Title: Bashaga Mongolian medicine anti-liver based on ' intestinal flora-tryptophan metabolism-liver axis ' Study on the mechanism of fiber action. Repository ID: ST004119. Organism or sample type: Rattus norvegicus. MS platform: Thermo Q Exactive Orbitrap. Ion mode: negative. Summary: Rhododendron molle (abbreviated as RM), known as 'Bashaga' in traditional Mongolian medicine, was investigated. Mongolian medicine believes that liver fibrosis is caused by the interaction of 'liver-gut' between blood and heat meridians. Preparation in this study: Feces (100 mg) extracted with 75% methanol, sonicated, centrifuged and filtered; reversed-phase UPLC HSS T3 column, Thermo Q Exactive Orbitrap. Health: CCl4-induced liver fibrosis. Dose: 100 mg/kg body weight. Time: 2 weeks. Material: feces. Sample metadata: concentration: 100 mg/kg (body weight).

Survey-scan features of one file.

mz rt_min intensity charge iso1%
269.151 3.09 3.6e5 - -
273.134 3.09 2.5e5 - -
253.119 3.09 2.4e5 - -
187.097 3.09 1.5e5 - -
273.098 3.09 1.3e5 - -
231.033 3.09 1.2e5 - -
191.038 3.09 1.1e5 - -
200.092 3.09 9.4e4 - -
321.065 3.09 9.3e4 - -
784.149 3.09 7.5e4 - -
363.076 3.09 6.3e4 - -
227.140 3.09 6.2e4 - -
202.108 3.09 6.0e4 - -
317.124 3.09 5.5e4 - -
333.076 3.09 5.2e4 - -
358.198 3.09 3.9e4 - -
217.853 3.09 3.6e4 - -
312.109 3.09 3.6e4 - -
204.029 3.13 4.4e5 - -
301.094 3.13 2.2e5 - -
219.123 3.13 2.2e5 - -
201.022 3.13 2.1e5 - -
205.061 3.13 2.0e5 - -
215.038 3.13 1.6e5 - -
269.078 3.13 1.4e5 - -
214.108 3.13 1.3e5 - -
395.171 3.13 1.3e5 - -
319.140 3.13 1.1e5 - -
317.034 3.13 1.0e5 - -
311.125 3.13 1.0e5 - -
293.151 3.13 9.9e4 - -
240.051 3.13 8.7e4 - -
228.087 3.13 8.3e4 - -
260.114 3.13 7.9e4 - -
397.223 3.13 7.6e4 - -
224.056 3.13 5.9e4 - -
148.039 3.13 5.9e4 - -
338.089 3.13 5.0e4 - -
536.207 3.13 4.9e4 - -
362.100 3.13 4.9e4 - -
